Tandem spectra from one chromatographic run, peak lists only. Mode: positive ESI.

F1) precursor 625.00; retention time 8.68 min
peak_list = [
    (189.091,6),
    (268.206,5),
    (282.222,10),
    (314.284,6),
    (316.300,7),
    (328.300,12),
    (337.115,8),
    (340.300,6),
    (342.316,7),
    (343.132,12),
    (365.196,5),
    (423.199,65),
    (424.202,13),
    (425.213,12),
    (429.189,7),
    (509.237,5),
    (511.252,100),
    (512.255,24)
]

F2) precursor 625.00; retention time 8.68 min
peak_list = [
    (105.070,5),
    (189.091,5),
    (282.222,10),
    (305.175,5),
    (314.285,6),
    (316.300,6),
    (328.300,11),
    (337.115,7),
    (340.301,6),
    (342.316,7),
    (343.132,11),
    (365.196,5),
    (423.199,61),
    (424.203,12),
    (425.213,11),
    (474.251,5),
    (511.252,100),
    (512.255,25)
]

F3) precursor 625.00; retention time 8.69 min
peak_list = [
    (268.206,5),
    (282.222,10),
    (314.284,5),
    (316.300,6),
    (328.300,11),
    (337.115,6),
    (340.300,6),
    (342.316,7),
    (343.132,9),
    (365.196,5),
    (423.199,54),
    (424.202,11),
    (425.212,11),
    (474.251,5),
    (509.236,5),
    (511.251,100),
    (512.255,25),
    (513.257,5)
]

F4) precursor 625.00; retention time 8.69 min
peak_list = [
    (282.222,10),
    (298.256,5),
    (304.300,5),
    (305.175,5),
    (314.284,5),
    (316.300,6),
    (328.300,11),
    (337.115,6),
    (340.301,6),
    (342.315,7),
    (343.132,8),
    (365.196,5),
    (423.199,46),
    (424.203,9),
    (425.213,10),
    (509.237,5),
    (511.252,100),
    (512.255,24)
]

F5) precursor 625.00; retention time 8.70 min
peak_list = [
    (268.206,5),
    (282.222,10),
    (298.258,6),
    (304.300,5),
    (314.284,5),
    (316.299,6),
    (328.300,11),
    (337.115,5),
    (340.300,6),
    (342.315,7),
    (343.132,7),
    (365.196,5),
    (423.199,37),
    (424.203,7),
    (425.213,10),
    (511.251,100),
    (512.255,25),
    (513.256,5)
]

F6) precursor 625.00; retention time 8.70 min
peak_list = [
    (268.206,5),
    (282.221,11),
    (298.259,6),
    (298.347,7),
    (304.300,5),
    (314.284,5),
    (316.300,6),
    (328.300,11),
    (340.299,6),
    (342.316,7),
    (343.132,6),
    (423.199,28),
    (424.203,6),
    (425.214,9),
    (496.264,7),
    (511.251,100),
    (512.255,24),
    (513.257,5)
]

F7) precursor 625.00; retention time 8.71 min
peak_list = [
    (282.222,12),
    (296.238,5),
    (298.262,7),
    (298.347,16),
    (304.300,5),
    (314.285,6),
    (316.300,7),
    (326.285,5),
    (328.300,12),
    (330.315,5),
    (340.300,6),
    (342.315,7),
    (423.199,21),
    (425.214,8),
    (496.264,9),
    (511.251,100),
    (512.255,25),
    (513.257,5)
]

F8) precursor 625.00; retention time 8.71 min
peak_list = [
    (280.206,5),
    (282.221,12),
    (296.237,5),
    (298.256,5),
    (298.347,22),
    (314.284,6),
    (316.300,7),
    (328.301,12),
    (330.315,5),
    (340.300,6),
    (342.315,7),
    (365.197,5),
    (423.199,20),
    (425.214,7),
    (496.264,8),
    (511.251,100),
    (512.254,24),
    (513.257,5)
]

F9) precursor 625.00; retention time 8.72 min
peak_list = [
    (282.222,11),
    (298.256,5),
    (298.347,21),
    (312.269,5),
    (314.284,5),
    (316.300,6),
    (328.300,11),
    (330.315,5),
    (340.300,6),
    (342.315,8),
    (423.199,24),
    (424.203,5),
    (425.214,6),
    (496.263,6),
    (509.236,6),
    (511.251,100),
    (512.255,25),
    (513.258,5)
]

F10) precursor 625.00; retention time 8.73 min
peak_list = [
    (282.222,11),
    (298.347,14),
    (300.269,4),
    (314.284,5),
    (316.300,6),
    (326.285,4),
    (328.300,10),
    (330.315,5),
    (340.300,6),
    (342.316,9),
    (423.199,26),
    (424.202,5),
    (425.214,5),
    (509.236,9),
    (511.251,100),
    (512.255,25),
    (513.259,5),
    (518.277,6)
]

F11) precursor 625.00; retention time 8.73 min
peak_list = [
    (282.222,11),
    (298.347,8),
    (300.269,5),
    (304.300,6),
    (314.284,5),
    (316.300,6),
    (328.300,11),
    (330.315,5),
    (340.300,6),
    (342.316,11),
    (423.199,29),
    (424.203,6),
    (425.214,5),
    (509.237,12),
    (511.252,100),
    (512.255,24),
    (513.258,5),
    (518.277,9)
]

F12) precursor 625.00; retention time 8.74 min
peak_list = [
    (250.160,5),
    (282.222,11),
    (296.237,5),
    (300.268,5),
    (304.300,11),
    (314.284,6),
    (316.300,7),
    (328.300,11),
    (330.315,6),
    (340.300,7),
    (342.315,14),
    (423.199,30),
    (424.203,6),
    (425.213,5),
    (509.236,17),
    (511.251,100),
    (512.255,25),
    (518.277,10)
]

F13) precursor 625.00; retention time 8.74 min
peak_list = [
    (250.160,6),
    (282.222,12),
    (284.237,6),
    (296.238,6),
    (304.300,18),
    (312.270,6),
    (314.249,10),
    (316.300,8),
    (328.301,14),
    (330.316,7),
    (340.301,9),
    (342.316,18),
    (413.195,6),
    (423.200,29),
    (509.237,23),
    (511.252,100),
    (512.256,24),
    (518.278,10)
]

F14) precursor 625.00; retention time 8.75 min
peak_list = [
    (150.128,9),
    (250.160,9),
    (282.222,16),
    (304.301,25),
    (314.250,55),
    (315.252,12),
    (316.300,10),
    (328.301,18),
    (330.315,10),
    (340.300,11),
    (342.316,23),
    (423.200,28),
    (478.369,10),
    (509.236,30),
    (511.252,100),
    (512.256,24),
    (518.277,9),
    (540.290,9)
]

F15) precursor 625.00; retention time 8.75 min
peak_list = [
    (150.128,18),
    (282.222,13),
    (284.238,7),
    (296.238,8),
    (304.301,18),
    (314.249,100),
    (315.252,22),
    (316.300,8),
    (328.300,14),
    (330.316,8),
    (340.301,8),
    (342.316,17),
    (423.200,16),
    (478.368,19),
    (509.237,25),
    (511.252,62),
    (512.255,14),
    (540.291,12)
]

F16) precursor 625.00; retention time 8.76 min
peak_list = [
    (150.128,17),
    (282.222,9),
    (304.300,9),
    (314.248,100),
    (315.252,22),
    (316.300,5),
    (328.300,10),
    (330.316,6),
    (340.300,6),
    (342.316,10),
    (351.179,7),
    (423.199,9),
    (478.368,19),
    (479.372,6),
    (509.236,15),
    (511.251,36),
    (512.255,9),
    (540.291,10)
]

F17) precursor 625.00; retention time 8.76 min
peak_list = [
    (150.128,18),
    (282.222,8),
    (304.300,5),
    (314.248,100),
    (315.252,22),
    (316.300,5),
    (328.300,9),
    (330.316,5),
    (340.300,6),
    (342.316,8),
    (351.179,9),
    (423.199,8),
    (478.369,21),
    (479.372,7),
    (509.237,13),
    (511.252,38),
    (512.256,10),
    (540.291,8)
]

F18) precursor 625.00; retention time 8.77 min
peak_list = [
    (150.128,17),
    (187.112,14),
    (282.222,14),
    (314.248,100),
    (315.252,21),
    (316.300,11),
    (328.300,15),
    (337.115,10),
    (340.300,11),
    (342.316,13),
    (343.132,14),
    (351.179,18),
    (423.199,16),
    (454.220,16),
    (478.368,20),
    (509.237,21),
    (511.252,86),
    (512.255,21)
]

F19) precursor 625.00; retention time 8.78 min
peak_list = [
    (187.112,17),
    (282.222,16),
    (314.249,63),
    (315.251,13),
    (328.300,17),
    (337.115,15),
    (340.300,14),
    (342.316,15),
    (343.132,22),
    (351.179,16),
    (423.199,17),
    (454.220,47),
    (455.225,13),
    (478.368,13),
    (509.236,28),
    (511.251,100),
    (512.255,24),
    (562.303,14)
]

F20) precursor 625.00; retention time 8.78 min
peak_list = [
    (187.112,16),
    (282.222,17),
    (314.250,29),
    (316.300,13),
    (328.300,19),
    (330.316,12),
    (337.115,20),
    (340.300,15),
    (342.316,16),
    (343.132,26),
    (423.200,17),
    (432.239,16),
    (454.220,100),
    (455.224,27),
    (509.237,37),
    (511.252,90),
    (512.256,22),
    (562.303,15)
]

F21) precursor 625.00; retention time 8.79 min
peak_list = [
    (187.113,8),
    (282.222,11),
    (295.170,12),
    (316.300,9),
    (328.300,13),
    (337.115,14),
    (340.300,9),
    (342.316,11),
    (343.132,17),
    (353.173,10),
    (414.228,9),
    (423.200,10),
    (432.239,15),
    (454.220,100),
    (455.224,26),
    (509.236,27),
    (511.251,45),
    (512.255,11)
]

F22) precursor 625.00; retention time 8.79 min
peak_list = [
    (277.160,6),
    (282.222,10),
    (295.169,11),
    (316.300,7),
    (328.300,10),
    (337.115,11),
    (340.300,8),
    (342.315,10),
    (343.132,14),
    (353.172,9),
    (414.227,9),
    (423.200,8),
    (432.239,15),
    (454.220,100),
    (455.224,25),
    (509.236,25),
    (511.252,29),
    (512.255,7)
]

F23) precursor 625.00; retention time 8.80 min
peak_list = [
    (282.222,11),
    (295.169,11),
    (316.300,7),
    (328.300,11),
    (330.315,7),
    (337.114,10),
    (340.300,8),
    (342.315,11),
    (343.131,14),
    (353.172,9),
    (414.226,9),
    (423.199,8),
    (432.238,16),
    (454.220,100),
    (455.224,26),
    (509.236,27),
    (511.251,28),
    (584.315,8)
]

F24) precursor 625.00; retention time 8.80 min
peak_list = [
    (282.222,16),
    (295.170,12),
    (304.300,10),
    (328.300,16),
    (330.316,10),
    (337.115,14),
    (340.300,12),
    (342.315,17),
    (343.132,18),
    (423.200,10),
    (432.238,16),
    (454.220,100),
    (455.223,26),
    (509.236,36),
    (511.252,45),
    (512.255,10),
    (584.316,11),
    (615.386,16)
]

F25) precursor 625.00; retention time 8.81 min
peak_list = [
    (282.222,29),
    (284.238,16),
    (304.300,23),
    (314.284,16),
    (328.300,27),
    (330.316,19),
    (337.115,22),
    (340.300,21),
    (342.315,31),
    (343.132,30),
    (423.200,16),
    (432.238,17),
    (454.220,100),
    (455.224,26),
    (509.236,61),
    (511.251,100),
    (512.255,26),
    (615.386,36)
]

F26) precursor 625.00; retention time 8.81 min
peak_list = [
    (282.222,22),
    (284.238,11),
    (304.300,19),
    (314.285,12),
    (316.300,11),
    (328.300,19),
    (330.316,14),
    (337.115,13),
    (340.300,16),
    (342.316,23),
    (343.132,18),
    (351.179,13),
    (454.220,35),
    (509.237,45),
    (510.240,11),
    (511.251,100),
    (512.255,24),
    (615.387,25)
]

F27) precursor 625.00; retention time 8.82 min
peak_list = [
    (282.222,16),
    (284.236,8),
    (304.300,13),
    (314.285,9),
    (316.300,9),
    (328.300,15),
    (330.315,10),
    (340.300,12),
    (342.315,19),
    (343.132,12),
    (351.179,13),
    (454.220,12),
    (509.236,37),
    (510.239,9),
    (511.251,100),
    (512.255,25),
    (606.329,9),
    (615.387,16)
]

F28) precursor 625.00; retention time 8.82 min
peak_list = [
    (262.218,7),
    (282.222,12),
    (284.237,7),
    (304.301,9),
    (316.300,7),
    (327.158,9),
    (328.301,12),
    (330.316,8),
    (340.300,10),
    (342.316,15),
    (343.132,7),
    (351.180,11),
    (423.200,7),
    (509.236,30),
    (510.240,7),
    (511.252,100),
    (512.255,24),
    (615.388,8)
]

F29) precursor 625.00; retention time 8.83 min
peak_list = [
    (262.217,7),
    (282.222,9),
    (284.237,6),
    (304.300,6),
    (314.284,5),
    (316.300,6),
    (327.157,11),
    (328.300,10),
    (330.316,7),
    (340.300,9),
    (342.315,13),
    (351.179,9),
    (423.199,7),
    (509.236,24),
    (510.240,6),
    (511.252,100),
    (512.255,24),
    (513.257,5)
]

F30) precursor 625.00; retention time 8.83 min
peak_list = [
    (128.062,5),
    (143.086,6),
    (262.217,7),
    (282.222,8),
    (284.237,5),
    (314.284,5),
    (316.300,5),
    (327.157,15),
    (328.300,10),
    (330.315,6),
    (340.299,8),
    (342.315,11),
    (351.180,7),
    (423.199,6),
    (509.236,20),
    (511.251,100),
    (512.255,24),
    (513.258,5)
]

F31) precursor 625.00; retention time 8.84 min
peak_list = [
    (128.062,6),
    (143.085,6),
    (213.128,5),
    (262.217,7),
    (282.222,6),
    (284.237,5),
    (316.300,5),
    (327.157,17),
    (328.300,9),
    (330.315,6),
    (340.300,7),
    (342.315,9),
    (351.179,5),
    (423.199,6),
    (509.236,16),
    (511.251,100),
    (512.255,24),
    (513.258,5)
]

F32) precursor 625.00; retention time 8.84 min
peak_list = [
    (128.062,6),
    (143.086,7),
    (213.128,4),
    (262.217,6),
    (282.221,6),
    (284.238,6),
    (314.285,5),
    (316.300,5),
    (327.157,18),
    (328.300,10),
    (330.316,6),
    (340.300,7),
    (342.315,9),
    (423.200,7),
    (509.236,13),
    (511.251,100),
    (512.255,24),
    (513.259,5)
]

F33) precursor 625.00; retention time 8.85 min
peak_list = [
    (128.062,6),
    (143.086,6),
    (262.217,5),
    (282.221,7),
    (284.238,6),
    (314.284,5),
    (316.300,6),
    (327.157,17),
    (328.300,11),
    (330.316,7),
    (338.301,5),
    (340.300,7),
    (342.316,10),
    (423.200,7),
    (509.236,12),
    (511.251,100),
    (512.255,24),
    (513.258,5)
]

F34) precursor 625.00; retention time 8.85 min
peak_list = [
    (128.062,7),
    (143.086,6),
    (270.222,6),
    (282.221,7),
    (284.238,7),
    (314.284,6),
    (316.300,7),
    (327.157,17),
    (328.300,12),
    (330.315,8),
    (338.300,7),
    (340.300,8),
    (342.315,12),
    (423.200,6),
    (509.236,14),
    (511.251,100),
    (512.255,25),
    (513.259,6)
]

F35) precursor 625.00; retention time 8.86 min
peak_list = [
    (128.062,6),
    (270.221,6),
    (282.221,7),
    (284.238,7),
    (294.222,6),
    (300.269,6),
    (312.269,6),
    (314.285,6),
    (316.300,6),
    (327.157,15),
    (328.300,11),
    (330.315,8),
    (340.300,8),
    (342.316,12),
    (437.215,7),
    (509.236,15),
    (511.252,100),
    (512.255,24)
]

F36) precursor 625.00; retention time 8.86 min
peak_list = [
    (250.160,6),
    (270.222,5),
    (282.222,7),
    (284.238,6),
    (294.223,6),
    (312.269,5),
    (314.284,6),
    (316.300,6),
    (327.157,14),
    (328.301,9),
    (330.316,7),
    (340.301,7),
    (342.316,11),
    (437.216,11),
    (509.237,14),
    (511.252,100),
    (512.255,25),
    (513.258,5)
]

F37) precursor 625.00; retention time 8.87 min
peak_list = [
    (128.062,5),
    (250.159,5),
    (270.221,4),
    (282.221,6),
    (294.221,5),
    (314.284,5),
    (316.300,5),
    (327.157,15),
    (328.301,8),
    (330.316,6),
    (340.301,6),
    (342.316,9),
    (387.271,5),
    (437.215,15),
    (509.236,13),
    (511.252,100),
    (512.255,25),
    (513.259,5)
]

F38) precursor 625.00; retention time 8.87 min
peak_list = [
    (128.062,6),
    (250.160,5),
    (282.222,5),
    (294.221,4),
    (316.300,4),
    (327.157,20),
    (328.301,7),
    (330.315,5),
    (340.301,5),
    (342.316,9),
    (351.180,4),
    (387.272,4),
    (437.215,22),
    (438.219,5),
    (509.237,13),
    (511.252,100),
    (512.255,24),
    (513.259,5)
]

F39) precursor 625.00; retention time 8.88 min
peak_list = [
    (128.062,7),
    (184.206,6),
    (250.159,4),
    (282.221,5),
    (291.161,4),
    (327.157,25),
    (328.160,4),
    (328.301,7),
    (330.316,5),
    (340.300,5),
    (342.316,9),
    (351.180,5),
    (437.215,29),
    (438.218,6),
    (509.236,12),
    (511.251,100),
    (512.255,25),
    (513.257,5)
]

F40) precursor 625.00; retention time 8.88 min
peak_list = [
    (128.062,9),
    (184.206,10),
    (250.159,5),
    (282.221,5),
    (291.161,5),
    (312.270,5),
    (327.157,32),
    (328.160,6),
    (328.300,7),
    (330.316,6),
    (340.300,5),
    (342.315,10),
    (351.180,6),
    (437.215,39),
    (438.219,9),
    (509.237,11),
    (511.251,100),
    (512.255,24)
]

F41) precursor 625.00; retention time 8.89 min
peak_list = [
    (128.062,11),
    (184.206,12),
    (250.160,6),
    (282.222,6),
    (283.264,6),
    (312.268,6),
    (327.157,42),
    (328.161,7),
    (328.300,8),
    (330.316,7),
    (340.301,7),
    (342.316,12),
    (351.180,6),
    (437.215,50),
    (438.219,11),
    (509.236,11),
    (511.252,100),
    (512.255,24)
]

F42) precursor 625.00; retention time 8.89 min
peak_list = [
    (128.062,13),
    (184.207,11),
    (246.128,7),
    (282.222,7),
    (283.264,20),
    (312.269,7),
    (327.157,45),
    (328.160,7),
    (328.301,9),
    (330.316,9),
    (340.301,7),
    (342.316,14),
    (351.180,6),
    (437.215,58),
    (438.218,13),
    (509.236,10),
    (511.252,100),
    (512.256,24)
]

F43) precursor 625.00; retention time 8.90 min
peak_list = [
    (128.062,12),
    (184.207,8),
    (224.238,27),
    (246.128,10),
    (282.222,8),
    (283.263,40),
    (327.157,44),
    (328.160,8),
    (328.300,10),
    (330.316,9),
    (340.301,8),
    (342.315,15),
    (402.358,9),
    (437.215,60),
    (438.218,13),
    (509.237,8),
    (511.251,100),
    (512.255,25)
]

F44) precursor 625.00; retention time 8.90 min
peak_list = [
    (128.062,10),
    (142.159,11),
    (224.238,74),
    (225.241,12),
    (246.128,12),
    (283.263,51),
    (284.265,10),
    (312.268,7),
    (327.157,37),
    (328.300,9),
    (330.316,9),
    (340.300,8),
    (342.316,14),
    (402.358,11),
    (437.215,50),
    (438.218,11),
    (511.251,100),
    (512.255,24)
]

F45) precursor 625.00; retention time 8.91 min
peak_list = [
    (128.062,6),
    (142.159,14),
    (224.238,100),
    (225.241,17),
    (246.129,10),
    (283.264,34),
    (284.266,6),
    (327.158,20),
    (328.301,7),
    (330.316,7),
    (342.316,11),
    (388.358,8),
    (402.359,8),
    (437.215,29),
    (438.218,6),
    (439.229,6),
    (511.252,75),
    (512.256,19)
]

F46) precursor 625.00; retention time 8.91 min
peak_list = [
    (142.159,14),
    (224.238,100),
    (225.241,17),
    (246.128,8),
    (283.264,21),
    (312.269,4),
    (327.157,11),
    (328.300,5),
    (330.316,5),
    (340.300,5),
    (342.315,9),
    (367.153,4),
    (388.358,8),
    (402.358,4),
    (437.214,18),
    (439.229,5),
    (511.251,60),
    (512.255,15)
]

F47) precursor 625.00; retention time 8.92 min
peak_list = [
    (142.159,14),
    (224.238,100),
    (225.241,17),
    (246.128,7),
    (268.207,4),
    (283.263,13),
    (284.242,4),
    (327.157,7),
    (328.300,6),
    (330.316,6),
    (340.301,6),
    (342.315,9),
    (367.153,5),
    (388.357,8),
    (437.214,15),
    (439.231,6),
    (511.251,63),
    (512.255,16)
]

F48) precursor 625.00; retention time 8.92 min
peak_list = [
    (142.159,14),
    (224.238,100),
    (225.241,16),
    (246.128,8),
    (268.206,6),
    (270.316,7),
    (282.222,6),
    (283.263,9),
    (328.301,8),
    (330.315,7),
    (340.300,8),
    (342.316,13),
    (344.331,7),
    (388.358,8),
    (437.214,16),
    (439.230,8),
    (511.252,80),
    (512.255,20)
]

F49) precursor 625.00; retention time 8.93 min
peak_list = [
    (142.159,10),
    (224.238,79),
    (225.241,13),
    (268.206,9),
    (270.316,11),
    (282.222,9),
    (304.300,9),
    (327.078,9),
    (328.300,10),
    (330.316,10),
    (340.300,10),
    (342.315,18),
    (344.331,14),
    (437.214,20),
    (439.230,11),
    (511.251,100),
    (512.255,24),
    (597.289,10)
]

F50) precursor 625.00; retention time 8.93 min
peak_list = [
    (224.238,45),
    (268.206,10),
    (270.316,11),
    (282.222,9),
    (284.238,12),
    (296.238,9),
    (304.300,12),
    (327.078,12),
    (328.300,11),
    (330.315,12),
    (340.300,11),
    (342.316,20),
    (344.331,18),
    (437.215,19),
    (439.230,12),
    (511.252,100),
    (512.255,24),
    (597.289,15)
]

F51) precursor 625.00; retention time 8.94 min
peak_list = [
    (224.238,22),
    (268.206,10),
    (270.316,11),
    (282.221,10),
    (284.238,16),
    (296.237,10),
    (304.300,13),
    (327.078,12),
    (328.301,14),
    (330.316,13),
    (340.300,12),
    (342.315,22),
    (344.331,20),
    (437.215,21),
    (439.230,14),
    (511.251,100),
    (512.255,25),
    (597.289,19)
]

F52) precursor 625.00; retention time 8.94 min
peak_list = [
    (270.222,10),
    (282.221,13),
    (284.238,24),
    (294.222,10),
    (296.237,10),
    (304.300,11),
    (312.269,11),
    (314.284,10),
    (328.299,13),
    (330.316,15),
    (340.300,12),
    (342.315,23),
    (344.331,17),
    (437.215,25),
    (439.230,19),
    (511.251,100),
    (512.255,23),
    (597.288,24)
]

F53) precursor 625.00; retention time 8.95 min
peak_list = [
    (210.087,11),
    (270.221,11),
    (282.222,14),
    (284.237,32),
    (294.221,12),
    (296.238,11),
    (312.268,11),
    (314.284,12),
    (328.300,15),
    (330.316,17),
    (340.299,11),
    (342.315,24),
    (344.331,14),
    (437.215,30),
    (439.230,37),
    (511.251,100),
    (512.254,24),
    (597.287,31)
]

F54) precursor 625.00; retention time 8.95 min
peak_list = [
    (210.087,12),
    (264.175,12),
    (270.221,11),
    (282.222,14),
    (284.238,38),
    (294.222,11),
    (312.269,12),
    (314.285,13),
    (328.300,15),
    (330.316,17),
    (340.300,13),
    (342.316,23),
    (437.215,32),
    (439.231,77),
    (440.234,17),
    (511.252,100),
    (512.256,25),
    (597.289,36)
]

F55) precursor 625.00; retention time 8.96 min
peak_list = [
    (210.086,11),
    (264.175,8),
    (270.221,8),
    (282.222,11),
    (284.237,27),
    (312.269,9),
    (314.284,8),
    (328.300,10),
    (330.315,12),
    (340.301,8),
    (342.315,17),
    (437.215,21),
    (439.230,100),
    (440.234,22),
    (511.251,61),
    (512.255,15),
    (597.288,29),
    (598.290,8)
]

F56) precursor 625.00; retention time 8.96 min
peak_list = [
    (210.087,7),
    (233.154,5),
    (264.176,5),
    (270.222,5),
    (282.222,6),
    (284.238,15),
    (314.285,5),
    (328.300,6),
    (330.316,7),
    (332.332,7),
    (342.316,9),
    (437.215,12),
    (439.230,100),
    (440.234,22),
    (511.252,30),
    (512.255,7),
    (597.289,20),
    (598.292,6)
]

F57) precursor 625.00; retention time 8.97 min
peak_list = [
    (91.054,7),
    (210.086,6),
    (233.154,6),
    (240.269,8),
    (282.222,4),
    (284.238,9),
    (293.177,4),
    (328.300,4),
    (330.316,5),
    (332.331,17),
    (342.316,7),
    (437.215,8),
    (439.230,100),
    (440.234,22),
    (511.252,18),
    (512.256,4),
    (597.289,14),
    (598.291,4)
]

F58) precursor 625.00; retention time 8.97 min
peak_list = [
    (91.055,11),
    (210.087,5),
    (233.154,6),
    (240.269,14),
    (284.237,5),
    (293.177,4),
    (327.157,4),
    (330.316,4),
    (332.331,31),
    (333.335,8),
    (342.315,5),
    (437.215,6),
    (439.230,100),
    (440.234,23),
    (441.235,4),
    (511.252,12),
    (597.288,13),
    (598.292,4)
]

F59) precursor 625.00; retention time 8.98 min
peak_list = [
    (91.054,14),
    (210.086,5),
    (233.154,6),
    (240.269,18),
    (284.238,4),
    (284.331,4),
    (293.177,4),
    (327.157,6),
    (330.316,4),
    (332.332,43),
    (333.335,10),
    (342.315,5),
    (437.215,5),
    (439.231,100),
    (440.234,22),
    (441.236,4),
    (511.252,9),
    (597.289,12)
]

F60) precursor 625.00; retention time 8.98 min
peak_list = [
    (91.054,15),
    (210.086,5),
    (233.154,6),
    (240.269,21),
    (241.272,4),
    (284.331,11),
    (293.177,4),
    (327.157,8),
    (330.316,4),
    (332.331,49),
    (333.335,12),
    (342.315,5),
    (437.215,5),
    (439.230,100),
    (440.234,22),
    (441.236,4),
    (511.251,9),
    (597.288,12)
]

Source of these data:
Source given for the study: cover crops
This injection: material: root exudate; setting: hydroponic; method: UPLC T3 column, positive mode, Q-TOF DIA
Title: CoverCrop RootExudates LCMS/MS DIA
